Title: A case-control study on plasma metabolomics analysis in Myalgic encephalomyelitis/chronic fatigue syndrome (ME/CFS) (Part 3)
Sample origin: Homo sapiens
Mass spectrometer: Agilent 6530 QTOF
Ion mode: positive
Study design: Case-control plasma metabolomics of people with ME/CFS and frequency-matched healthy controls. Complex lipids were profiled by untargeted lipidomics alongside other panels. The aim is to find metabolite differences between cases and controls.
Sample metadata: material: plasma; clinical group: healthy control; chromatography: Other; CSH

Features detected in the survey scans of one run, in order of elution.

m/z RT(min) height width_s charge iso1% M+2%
239.147 7.45 2.7e3 5 - - -
352.252 7.45 2.5e3 6 - - -
942.562 7.45 7.3e3 9 1 50 -
896.643 7.45 4.5e3 7 - - -
1317.510 7.45 4.0e3 6 - - -
606.974 7.45 3.0e3 16 - - -
399.345 7.45 2.5e3 6 - - -
634.613 7.46 5.7e3 5 1 52 -
953.597 7.46 4.3e3 7 - - -
828.692 7.46 3.6e3 7 - - -
819.702 7.46 3.3e3 7 - - -
592.944 7.46 2.6e3 6 - - -
879.674 7.47 7.0e3 10 - - -
566.946 7.47 3.1e3 4 - - -
836.729 7.47 3.0e3 5 - - -
228.106 7.48 5.0e3 24 - - -
998.526 7.48 2.9e3 7 - - -
464.377 7.48 2.8e3 5 - - -
944.566 7.48 2.5e3 10 - - -
166.100 7.48 2.3e3 9 - - -
941.567 7.49 5.6e3 9 - - -
766.653 7.49 4.9e3 4 1 61 -
269.249 7.49 3.5e3 2 - - -
548.928 7.49 2.7e3 17 - - -
592.956 7.49 2.4e3 4 - - -
275.278 7.50 3.3e3 2 - - -
206.090 7.50 3.2e3 6 - - -
752.578 7.50 2.7e3 3 - - -
699.669 7.50 5.5e3 5 1 37 -
303.307 7.50 4.2e3 25 - - -
352.246 7.50 3.8e3 37 - - -
302.144 7.50 2.9e3 7 - - -
656.616 7.51 4.2e3 6 1 42 -
793.656 7.51 3.5e3 6 - - -
153.134 7.51 2.9e3 5 - - -
138.908 7.51 2.6e3 3 - - -
520.889 7.51 2.5e3 8 - - -
275.274 7.52 4.1e3 12 - - -
390.280 7.52 2.4e3 5 - - -
614.570 7.53 1.1e4 6 1 45 -
